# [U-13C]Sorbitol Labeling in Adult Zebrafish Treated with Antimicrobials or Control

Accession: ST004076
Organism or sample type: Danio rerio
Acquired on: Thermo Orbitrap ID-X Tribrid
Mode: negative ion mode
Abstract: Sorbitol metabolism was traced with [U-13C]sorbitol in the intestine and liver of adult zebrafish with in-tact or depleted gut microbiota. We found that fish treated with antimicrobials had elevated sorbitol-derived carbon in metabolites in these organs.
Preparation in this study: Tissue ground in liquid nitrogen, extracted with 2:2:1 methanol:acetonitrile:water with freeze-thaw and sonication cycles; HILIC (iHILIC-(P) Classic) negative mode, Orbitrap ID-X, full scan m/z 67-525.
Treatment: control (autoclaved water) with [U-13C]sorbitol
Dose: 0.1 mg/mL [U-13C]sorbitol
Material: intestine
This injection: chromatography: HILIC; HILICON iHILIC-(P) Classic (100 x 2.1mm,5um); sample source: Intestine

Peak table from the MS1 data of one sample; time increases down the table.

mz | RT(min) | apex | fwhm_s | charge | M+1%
216.921 | 13.55 | 5.7e3 | 7 | - | -
430.848 | 13.55 | 4.7e3 | 6 | - | -
174.952 | 13.56 | 3.9e4 | 2 | - | -
78.959 | 13.56 | 3.7e4 | 4 | - | -
410.859 | 13.56 | 2.8e4 | 8 | - | -
216.919 | 13.56 | 1.1e4 | 6 | - | -
332.862 | 13.56 | 8.0e3 | 6 | - | -
239.997 | 13.56 | 7.6e3 | 8 | - | -
278.929 | 13.56 | 6.7e3 | 7 | - | -
298.925 | 13.56 | 5.5e3 | 3 | - | -
354.844 | 13.56 | 4.0e3 | 6 | - | -
238.995 | 13.57 | 1.3e5 | 9 | 1 | 3
174.952 | 13.57 | 3.7e4 | 2 | - | -
474.897 | 13.57 | 1.1e4 | 7 | - | -
338.969 | 13.57 | 7.6e3 | 9 | - | -
414.876 | 13.57 | 6.7e3 | 4 | - | -
196.983 | 13.57 | 5.4e3 | 10 | - | -
370.819 | 13.57 | 4.6e3 | 4 | - | -
337.975 | 13.57 | 4.6e3 | 6 | - | -
278.932 | 13.57 | 4.2e3 | 6 | - | -
78.959 | 13.57 | 4.8e4 | 8 | - | -
178.963 | 13.57 | 1.8e4 | 8 | - | -
212.908 | 13.57 | 6.9e3 | 3 | - | -
298.922 | 13.57 | 6.6e3 | 8 | - | -
530.819 | 13.57 | 5.5e3 | 6 | - | -
432.841 | 13.58 | 1.7e4 | 8 | - | -
376.964 | 13.58 | 1.0e4 | 7 | - | -
201.027 | 13.58 | 4.3e3 | 9 | - | -
196.934 | 13.60 | 1.1e4 | 5 | - | -
196.935 | 13.60 | 8.6e3 | 2 | - | -
142.017 | 13.60 | 4.3e3 | 4 | - | -
376.919 | 13.61 | 5.2e4 | 9 | 1 | 6
458.922 | 13.61 | 1.4e4 | 9 | - | -
178.965 | 13.61 | 9.2e3 | 7 | - | -
200.947 | 13.61 | 9.0e3 | 6 | - | -
240.992 | 13.61 | 6.8e3 | 11 | - | -
480.905 | 13.61 | 5.3e3 | 8 | - | -
103.041 | 13.61 | 4.3e3 | 6 | - | -
500.978 | 13.61 | 4.0e3 | 3 | - | -
320.998 | 13.61 | 1.1e5 | 7 | 1 | 7
278.986 | 13.61 | 2.6e4 | 8 | - | -
418.975 | 13.61 | 1.2e4 | 8 | - | -
262.955 | 13.61 | 8.9e3 | 9 | - | -
94.981 | 13.61 | 7.3e3 | 8 | - | -
316.888 | 13.61 | 5.5e3 | 7 | - | -
257.965 | 13.61 | 4.0e3 | 10 | - | -
403.001 | 13.62 | 2.1e4 | 9 | - | -
200.945 | 13.62 | 1.4e4 | 7 | - | -
344.959 | 13.62 | 7.2e3 | 7 | - | -
282.948 | 13.62 | 5.7e3 | 6 | - | -
257.963 | 13.62 | 4.8e3 | 11 | - | -
540.926 | 13.62 | 4.1e3 | 5 | - | -
372.904 | 13.63 | 4.6e4 | 32 | - | -
263.015 | 13.63 | 2.6e4 | 3 | - | -
142.996 | 13.63 | 1.5e4 | 16 | - | -
398.901 | 13.64 | 1.0e4 | 8 | - | -
255.235 | 13.64 | 6.9e3 | 4 | - | -
360.990 | 13.65 | 1.5e4 | 8 | 1 | 11
112.986 | 13.65 | 1.5e4 | 8 | - | -
514.844 | 13.65 | 6.6e3 | 7 | - | -
197.942 | 13.65 | 5.8e3 | 16 | - | -
223.029 | 13.65 | 4.0e3 | 12 | - | -
394.885 | 13.65 | 3.1e4 | 17 | - | -
316.898 | 13.65 | 1.0e4 | 10 | - | -
442.993 | 13.65 | 6.3e3 | 5 | - | -
127.002 | 13.66 | 2.2e4 | 5 | - | -
116.972 | 13.66 | 8.2e3 | 15 | - | -
280.946 | 13.66 | 6.5e3 | 9 | - | -
485.004 | 13.66 | 6.4e3 | 4 | - | -
162.984 | 13.66 | 5.6e3 | 18 | - | -
264.016 | 13.66 | 5.0e3 | 3 | - | -
142.997 | 13.66 | 4.7e3 | 3 | - | -
345.016 | 13.67 | 2.9e4 | 10 | - | -
143.991 | 13.67 | 1.1e4 | 11 | - | -
306.029 | 13.67 | 9.9e3 | 4 | 1 | 31
82.003 | 13.67 | 4.5e3 | 13 | - | -
562.908 | 13.67 | 4.2e3 | 8 | - | -
279.945 | 13.68 | 8.3e3 | 14 | - | -
173.424 | 13.68 | 7.9e3 | 21 | - | -
94.981 | 13.68 | 7.1e3 | 4 | - | -
130.088 | 13.68 | 4.5e3 | 9 | - | -
174.953 | 13.69 | 3.4e4 | 9 | - | -
224.023 | 13.69 | 3.0e4 | 12 | 1 | 17
127.001 | 13.69 | 2.9e4 | 10 | - | -
498.871 | 13.69 | 1.1e4 | 7 | - | -
469.030 | 13.69 | 8.7e3 | 8 | - | -
410.988 | 13.69 | 8.0e3 | 8 | - | -
198.943 | 13.69 | 6.3e3 | 17 | - | -
198.945 | 13.69 | 4.6e3 | 13 | - | -
442.949 | 13.69 | 1.9e4 | 8 | - | -
382.927 | 13.69 | 1.8e4 | 10 | - | -
158.990 | 13.69 | 1.6e4 | 6 | - | -
196.934 | 13.69 | 1.2e4 | 8 | - | -
546.934 | 13.69 | 4.4e3 | 5 | - | -
360.946 | 13.70 | 8.8e4 | 11 | 1 | 7
387.027 | 13.70 | 4.3e4 | 9 | 1 | 14
328.985 | 13.70 | 8.6e3 | 10 | - | -
103.041 | 13.70 | 4.5e3 | 2 | - | -
300.924 | 13.71 | 2.3e4 | 13 | - | -
416.867 | 13.71 | 2.2e4 | 14 | - | -
